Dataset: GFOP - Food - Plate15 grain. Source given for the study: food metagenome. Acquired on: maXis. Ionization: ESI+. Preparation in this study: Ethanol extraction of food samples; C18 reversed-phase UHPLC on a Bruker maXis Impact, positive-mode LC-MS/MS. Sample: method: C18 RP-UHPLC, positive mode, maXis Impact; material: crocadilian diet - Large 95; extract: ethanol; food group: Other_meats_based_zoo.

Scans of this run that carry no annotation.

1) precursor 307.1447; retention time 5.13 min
strong (>30%): 147.0439
medium (5-30%): 91.0564 119.0483 120.0504 144.0808 148.0454 262.1877 262.2171
weak (<5%): 150.0654 280.2066

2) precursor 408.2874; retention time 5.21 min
strong (>30%): 294.1818 406.2715 408.2878
medium (5-30%): 114.0661 151.1130 179.1460 264.1692 276.1698 295.1872 295.2267

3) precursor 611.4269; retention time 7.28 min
strong (>30%): 184.0726 317.2087
medium (5-30%): 318.2121
weak (<5%): 125.0008 319.2159 608.3852

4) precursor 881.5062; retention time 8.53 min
strong (>30%): 283.0170 881.5073
medium (5-30%): 284.0204 286.9878 599.4993 600.5045 621.4813 878.4813
weak (<5%): 184.0729 601.5148

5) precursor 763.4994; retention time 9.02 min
strong (>30%): 184.0720 457.2289
medium (5-30%): 195.0024 337.2712 426.2337 458.2318 763.4965
weak (<5%): 120.9652 185.0759 439.2226

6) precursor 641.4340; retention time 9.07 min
strong (>30%): 641.4291
medium (5-30%): 117.0903 505.3376
weak (<5%): 166.0525 447.2885 563.3752 621.4072

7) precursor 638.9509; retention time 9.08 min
strong (>30%): 117.0871 166.0541 175.1320 186.1239 447.2867 505.3431 563.3801

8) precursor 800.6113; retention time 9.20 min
strong (>30%): 184.0708 659.5930 660.5945
medium (5-30%): 185.0751 263.2383 306.2778 337.2709 599.5005 661.5952 780.5523

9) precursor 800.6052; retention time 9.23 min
strong (>30%): 184.0723 659.5923 660.5928
medium (5-30%): 146.9806 306.2783 599.5015 621.4813 661.5972 745.4718 746.4765

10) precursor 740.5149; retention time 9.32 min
strong (>30%): 306.2766
medium (5-30%): 164.0077 304.2598 307.2817 308.2883 337.2686 597.4809 599.4999 601.5134 738.4936

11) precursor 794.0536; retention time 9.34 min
strong (>30%): 184.0715
medium (5-30%): 146.9801 185.0742 621.4802 745.4688 782.5608
weak (<5%): 186.0756 746.4758 783.5573 790.6071

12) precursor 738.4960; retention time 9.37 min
strong (>30%): 306.2752 601.5128
medium (5-30%): 164.0058 307.2791 337.2693 575.4966 597.4778 599.4989 602.5186 738.4954

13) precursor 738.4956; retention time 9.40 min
strong (>30%): 306.2755 601.5125
medium (5-30%): 164.0067 307.2811 337.2709 575.4987 597.4806 599.4948 602.5161 738.4974

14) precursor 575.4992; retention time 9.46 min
strong (>30%): 575.4974
medium (5-30%): 81.0690 95.0854 109.0997 123.1104 135.1154 147.1161 149.1320 239.2363 263.2350

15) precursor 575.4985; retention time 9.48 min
strong (>30%): 575.4994
medium (5-30%): 95.0865 109.1004 121.0997 123.1161 135.1135 149.1322 239.2351 245.2214 263.2342

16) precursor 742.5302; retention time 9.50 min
strong (>30%): 601.5132 602.5173
medium (5-30%): 263.2354 265.2500 306.2762 603.5183
weak (<5%): 307.2787 308.2923 337.2719 339.2854

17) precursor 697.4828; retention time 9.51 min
strong (>30%): 599.4971 600.5023
medium (5-30%): 81.0708 117.0908 175.1307 263.2321 337.2689 389.2572 447.2940 601.5043

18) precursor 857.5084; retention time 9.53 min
strong (>30%): 283.0162 857.5081
medium (5-30%): 184.0719 284.0210 575.4982 576.5007 577.5017 597.4822
weak (<5%): 262.0469 599.4999

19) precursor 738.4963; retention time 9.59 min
strong (>30%): 601.5132
medium (5-30%): 306.2758 602.5157
weak (<5%): 263.2326 265.2503 307.2804 308.2915 337.2695 599.4952 738.4955

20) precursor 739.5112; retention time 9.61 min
strong (>30%): 601.5126 602.5165
medium (5-30%): 306.2770
weak (<5%): 263.2335 265.2507 307.2800 308.2903 337.2715 599.4985 603.5224

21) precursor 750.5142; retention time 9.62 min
strong (>30%): 184.0718 750.5037
medium (5-30%): 579.5319 748.5863
weak (<5%): 114.0647 117.0870 375.2288 433.2817 607.3956 748.5405

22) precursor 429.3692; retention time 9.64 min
strong (>30%): 165.0890
medium (5-30%): 85.1015 149.0937 163.1139 164.0780 166.0928 175.1124 177.0911 191.1037 205.1212

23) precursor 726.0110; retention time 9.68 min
strong (>30%): 117.0896 157.1205 175.1304 184.0729 389.2466 447.2907 563.3767 621.4118 679.4524 722.5679

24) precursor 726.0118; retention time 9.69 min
strong (>30%): 87.0459 117.0888 157.1193 184.0708 389.2478 447.2902 448.2960 505.3351 563.3693 679.4497

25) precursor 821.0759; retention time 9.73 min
strong (>30%): 184.0718
medium (5-30%): 117.0898 164.0068 175.1300 185.0788 220.0351 233.1731 804.5367 805.5488
weak (<5%): 307.2599

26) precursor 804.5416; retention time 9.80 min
strong (>30%): 146.9815 184.0713 660.5929
medium (5-30%): 621.4773 659.5932 661.5975 745.4693 746.4714 802.0361 804.5429

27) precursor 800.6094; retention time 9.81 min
strong (>30%): 184.0712 659.5898 660.5934
medium (5-30%): 146.9794 263.2348 599.5016 621.4828 661.5998 745.4707
weak (<5%): 746.4766

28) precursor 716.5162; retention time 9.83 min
strong (>30%): 575.4985 576.5016
medium (5-30%): 239.2347 577.5047
weak (<5%): 123.1158 263.2328 306.2756 313.2703 337.2700 599.4955

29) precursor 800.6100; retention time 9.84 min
strong (>30%): 184.0718 659.5909 660.5929
medium (5-30%): 146.9805 263.2332 306.2796 599.4962 621.4809 661.5993 745.4749

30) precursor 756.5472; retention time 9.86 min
strong (>30%): 184.0717
medium (5-30%): 185.0748 756.5484
weak (<5%): 117.0904 124.9994 175.1314 447.2886 621.4134

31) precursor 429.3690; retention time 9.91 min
strong (>30%): 165.0893
medium (5-30%): 137.0942 149.0951 163.1099 164.0822 166.0941 177.0912 191.1056 205.1197 429.3665

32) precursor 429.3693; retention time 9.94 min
strong (>30%): 165.0897
medium (5-30%): 149.0943 163.1104 164.0823 166.0921 177.0898 191.1052 205.1195 219.1364 429.3693

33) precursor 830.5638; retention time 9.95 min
strong (>30%): 575.4985
medium (5-30%): 576.5013 830.5582
weak (<5%): 184.0724 239.2338 263.2338 313.2698

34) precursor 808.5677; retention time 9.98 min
strong (>30%): 184.0721
medium (5-30%): 146.9818 185.0759 805.5421 806.5579
weak (<5%): 99.0800 117.0892 157.1212 622.4764 746.4759

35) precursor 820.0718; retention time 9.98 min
strong (>30%): 184.0716
medium (5-30%): 175.1324 185.0740 186.0713 307.2625 816.6373 817.6307
weak (<5%): 117.0881 233.1739 631.5650

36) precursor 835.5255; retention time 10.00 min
strong (>30%): 575.4991 576.5023
medium (5-30%): 239.2347 263.2345 577.5066
weak (<5%): 123.1143 313.2722

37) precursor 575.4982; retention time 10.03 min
strong (>30%): 575.4969
medium (5-30%): 81.0722 91.0525 95.0848 109.1009 123.1176 137.1317 239.2366 263.2332 573.4871

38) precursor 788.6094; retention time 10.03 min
strong (>30%): 184.0718
medium (5-30%): 185.0742 786.5292 787.0333 788.6083
weak (<5%): 124.9998 186.0763

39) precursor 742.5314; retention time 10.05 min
strong (>30%): 184.0718 601.5129 602.5164
medium (5-30%): 263.2371 306.2768 307.2784 599.4968 603.5203
weak (<5%): 265.2497 308.2887

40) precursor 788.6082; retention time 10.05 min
strong (>30%): 184.0718 786.5327
medium (5-30%): 185.0755 787.0339 788.6077
weak (<5%): 186.0753

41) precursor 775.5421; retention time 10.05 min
strong (>30%): 184.0718
medium (5-30%): 117.0896 175.1318 195.0011 389.2477 447.2867 505.3257 563.3708 621.4111 737.4919

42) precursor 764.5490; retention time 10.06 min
strong (>30%): 117.0909 184.0719
medium (5-30%): 108.0854 137.1070 157.1211 175.1310 233.1718 457.2317 576.5053 762.5941

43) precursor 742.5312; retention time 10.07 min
strong (>30%): 184.0719 306.2776 601.5132 602.5185
medium (5-30%): 307.2793 599.4989 603.5207
weak (<5%): 185.0741 337.2682 600.5017

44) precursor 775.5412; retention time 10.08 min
strong (>30%): 184.0717
medium (5-30%): 117.0895 175.1330 194.9998 233.1745 389.2505 447.2901 505.3351 621.4136 679.4565

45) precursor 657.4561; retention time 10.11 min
strong (>30%): 87.0439 117.0904 157.1234 512.3184 523.3046 654.4210

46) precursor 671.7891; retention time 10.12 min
strong (>30%): 95.0843 133.0850 175.1312 184.0727 573.4826 574.4828 575.4929 576.4964 577.5051 625.3759

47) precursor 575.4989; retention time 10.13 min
strong (>30%): 575.4974
medium (5-30%): 81.0694 95.0849 109.0997 117.0938 121.0983 123.1184 239.2359 263.2372 447.2856

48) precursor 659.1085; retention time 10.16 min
strong (>30%): 87.0486 133.0849 175.1335 363.2000 389.2458 421.2422 447.2943 454.2877 505.3209 621.4131

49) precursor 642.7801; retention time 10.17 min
strong (>30%): 99.0800 108.0872 117.0913 133.0856 175.1324 375.2414 389.2458 435.2465 505.3288 639.4116

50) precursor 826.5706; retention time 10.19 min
strong (>30%): 117.0898 184.0706
medium (5-30%): 157.1205 175.1306 375.2319 389.2475 433.2721 447.2873 505.3279 621.4086

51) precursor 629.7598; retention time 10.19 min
strong (>30%): 629.7506
medium (5-30%): 99.0799 115.0748 117.0914 157.1218 175.1283 297.1845 447.2856 563.3772 628.1430

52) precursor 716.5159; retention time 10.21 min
strong (>30%): 575.4990 576.5024
medium (5-30%): 184.0732 263.2345 306.2797 577.5015 599.4983 600.5029 621.4778 622.4897

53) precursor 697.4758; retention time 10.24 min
strong (>30%): 599.4979 600.5007
medium (5-30%): 155.0083 184.0713 263.2346 264.2368 265.2488 337.2688 597.4776 601.5092

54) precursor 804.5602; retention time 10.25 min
strong (>30%): 117.0903 175.1308 184.0721 505.3319 659.5923 660.5906 661.5950
medium (5-30%): 447.2892 563.3673 621.4099

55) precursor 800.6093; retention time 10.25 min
strong (>30%): 659.5933 660.5945
medium (5-30%): 117.0899 157.1208 175.1311 184.0708 505.3317 563.3726 621.4084 661.5942

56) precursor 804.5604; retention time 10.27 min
strong (>30%): 117.0901 175.1315 184.0716 389.2448 447.2889 505.3314 621.4120 659.5925 660.5945
medium (5-30%): 563.3724

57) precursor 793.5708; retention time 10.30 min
strong (>30%): 108.0845 117.0899 175.1323 184.0714 185.0753
medium (5-30%): 99.0790 137.1039 157.1200 195.0024 233.1738

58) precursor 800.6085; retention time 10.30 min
strong (>30%): 659.5928 660.5944
medium (5-30%): 108.0851 117.0908 175.1314 184.0711 233.1739 447.2881 661.6000 679.4504

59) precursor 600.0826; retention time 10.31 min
strong (>30%): 108.0845 117.0908 175.1353 215.1529 233.1777 263.2407 321.2410 389.2459 447.2919 505.3311

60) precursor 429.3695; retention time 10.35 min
strong (>30%): 165.0895
medium (5-30%): 149.0945 163.1102 164.0812 166.0936 177.0902 191.1049 205.1208 219.1373 429.3690

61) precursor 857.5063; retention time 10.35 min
strong (>30%): 283.0172
medium (5-30%): 184.0722 284.0174 575.5013 576.5018 577.5078 597.4775 601.5135 602.5181 857.5048

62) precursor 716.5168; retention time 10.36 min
strong (>30%): 575.4990 576.5051 599.5006
medium (5-30%): 239.2358 263.2357 306.2738 577.5141 600.5018 621.4821 622.4808

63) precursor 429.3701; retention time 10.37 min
strong (>30%): 165.0895
medium (5-30%): 149.0953 163.1103 164.0807 166.0921 177.0891 191.1056 205.1201 219.1355 429.3697

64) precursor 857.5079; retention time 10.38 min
strong (>30%): 283.0166 857.5089
medium (5-30%): 184.0709 284.0206 575.5007 576.5013 597.4788 601.5135 602.5180
weak (<5%): 577.5075

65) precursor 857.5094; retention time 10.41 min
strong (>30%): 283.0163 857.5080
medium (5-30%): 184.0727 284.0193 575.4995 576.5025 577.5055 597.4764 601.5123 602.5195

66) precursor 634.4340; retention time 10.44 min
strong (>30%): 108.0853 115.0772 117.0904 175.1306 233.1759 389.2523 391.2260 631.4038
medium (5-30%): 133.0867 447.2913

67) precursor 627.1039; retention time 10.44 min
strong (>30%): 624.0287
medium (5-30%): 117.0900 542.0051 623.0287 625.0334
weak (<5%): 99.0799 447.2910 505.3397 541.0076 622.0322

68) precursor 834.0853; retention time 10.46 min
strong (>30%): 575.4990 576.5022
medium (5-30%): 117.0913 175.1313 389.2457 447.2885 505.3327 563.3716 621.4180 679.4533

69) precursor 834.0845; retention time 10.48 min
strong (>30%): 575.4979 576.5010
medium (5-30%): 117.0906 175.1301 233.1722 389.2493 447.2875 505.3297 563.3693 621.4142

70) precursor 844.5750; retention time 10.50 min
strong (>30%): 844.5724
medium (5-30%): 184.0714 186.1230 447.2908 563.3740 621.4166 790.5190
weak (<5%): 307.2621 679.4537 737.4913

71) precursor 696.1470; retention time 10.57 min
strong (>30%): 599.5007 600.5038
medium (5-30%): 95.0847 99.0770 117.0898 263.2350 264.2403 337.2719 601.5100 693.4516

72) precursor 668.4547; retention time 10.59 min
strong (>30%): 87.0456 108.0857 115.0754 117.0911 137.1049 282.2787 300.2872 447.2963 563.3706 649.6281

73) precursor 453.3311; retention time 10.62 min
strong (>30%): 187.0340
medium (5-30%): 188.0391 205.0470 453.3286

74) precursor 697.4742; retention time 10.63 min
strong (>30%): 599.5011 600.5015
medium (5-30%): 203.0477 263.2362 264.2338 337.2728 597.4836 601.5018 602.5124 603.5361

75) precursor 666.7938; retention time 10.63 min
strong (>30%): 87.0447 108.0825 175.1320 282.2753 389.2505 447.2889 448.2943 505.3323 563.3779 621.4082

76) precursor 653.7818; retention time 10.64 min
strong (>30%): 87.0446 108.0834 115.0735 117.0901 157.1217 175.1314 233.1734 333.1931 389.2458 391.2280

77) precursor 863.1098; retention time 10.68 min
strong (>30%): 117.0899 175.1312 186.1238 233.1713 447.2880 563.3738 601.5157 602.5196
medium (5-30%): 505.3291 737.4930

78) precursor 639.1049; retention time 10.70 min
strong (>30%): 117.0900 175.1308 264.2692 282.2778 300.2883 318.2955 389.2517 505.3358 622.6021
medium (5-30%): 157.1186

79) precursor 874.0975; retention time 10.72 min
strong (>30%): 874.0982
medium (5-30%): 117.0913 184.0728 307.2634 389.2484 447.2897 601.5192 679.4545
weak (<5%): 175.1317 795.5416

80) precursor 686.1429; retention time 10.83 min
strong (>30%): 87.0456 108.0838 115.0748 117.0891 175.1327 186.1238 190.9016 447.2823 563.3655 683.4359

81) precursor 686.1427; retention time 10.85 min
strong (>30%): 99.0812 117.0918 175.1299 190.9016 439.2849 439.7741 447.2951 496.8202 505.3240 683.4367

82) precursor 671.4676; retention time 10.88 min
strong (>30%): 87.0437 117.0905 175.1315 313.2002 347.2031 389.2427 405.2461 563.3758 573.4929 575.4999

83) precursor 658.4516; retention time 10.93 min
strong (>30%): 108.0860 117.0914 175.1287 389.2481 447.2903 477.3023 505.3344 621.4098 655.4806 656.4973

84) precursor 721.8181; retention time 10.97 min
strong (>30%): 721.8137
medium (5-30%): 117.0904 120.9653 175.1324 389.2491 496.3332 599.4959 621.4784 622.4828 719.4666

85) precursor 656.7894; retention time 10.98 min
strong (>30%): 115.0715 137.1073 157.1179 175.1331 389.2516 564.3895 651.4426

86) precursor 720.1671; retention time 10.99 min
strong (>30%): 108.0868 175.1334 233.1739 306.2772 337.2699 447.2918 599.4993 600.5036 621.4787 622.4869

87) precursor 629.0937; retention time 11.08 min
strong (>30%): 629.0874
medium (5-30%): 117.0907 175.1329 389.2433 409.2593 447.2905 505.3320 563.3821 621.4130
weak (<5%): 351.2179

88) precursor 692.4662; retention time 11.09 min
strong (>30%): 692.4600
medium (5-30%): 99.0792 115.0740 447.2878 505.3262 599.4998 679.4507
weak (<5%): 133.0836 233.1709 665.4398

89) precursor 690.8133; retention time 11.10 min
strong (>30%): 108.0856 115.0740 117.0903 157.1201 175.1329 371.2331 405.2443 496.3277 504.3268 533.3390

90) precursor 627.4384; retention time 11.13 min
strong (>30%): 624.0269
medium (5-30%): 99.0806 389.2441 438.2828 447.2894 467.8084 505.3345 542.0038 563.3752 625.0327

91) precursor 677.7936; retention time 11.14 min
strong (>30%): 677.7877
medium (5-30%): 175.1320 389.2494 593.3805
weak (<5%): 108.0832 233.1743 366.2300 447.2901 482.3170 505.3365

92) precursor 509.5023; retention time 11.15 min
strong (>30%): 254.2460 282.2766 283.2786
medium (5-30%): 253.2665 255.2496 271.2732 281.2936 299.3054 300.2985 310.3069

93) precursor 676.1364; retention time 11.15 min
strong (>30%): 108.0875 215.1455 233.1740 395.2510 447.2910 467.3073 482.3045 563.3739 577.5148 621.4146

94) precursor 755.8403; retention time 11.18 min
strong (>30%): 755.8387
medium (5-30%): 108.0873 184.0721 380.2437 447.2884 461.7825 483.2997 599.5034 679.4528 737.4958

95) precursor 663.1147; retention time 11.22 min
strong (>30%): 663.1113
medium (5-30%): 117.0908 157.1232 197.1133 262.2436 433.2719 621.4052
weak (<5%): 175.1337 380.2471 489.8208

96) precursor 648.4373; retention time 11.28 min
strong (>30%): 648.4353
medium (5-30%): 389.2460 409.2645 447.2887 467.3105 505.3332 525.3411 621.4138
weak (<5%): 496.8265 645.5349

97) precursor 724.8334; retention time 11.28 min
strong (>30%): 117.0875 157.1220 380.2394 467.3029 496.3203 525.3478 563.3697 605.5397 621.4059 625.5149

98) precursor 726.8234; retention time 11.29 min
strong (>30%): 726.8209
medium (5-30%): 117.0899 380.2456 381.2343 439.2775 447.2927 497.3176 526.3378 583.3807 724.2394

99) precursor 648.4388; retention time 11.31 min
strong (>30%): 648.4352
medium (5-30%): 186.1231 380.2416 389.2495 438.2862 447.2883 505.3324 621.4160 645.5385
weak (<5%): 438.7842

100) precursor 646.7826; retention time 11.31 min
strong (>30%): 175.1283 351.2176 380.2426 409.2607 438.2840 467.2960 496.8267 505.3285 563.3745 621.4026
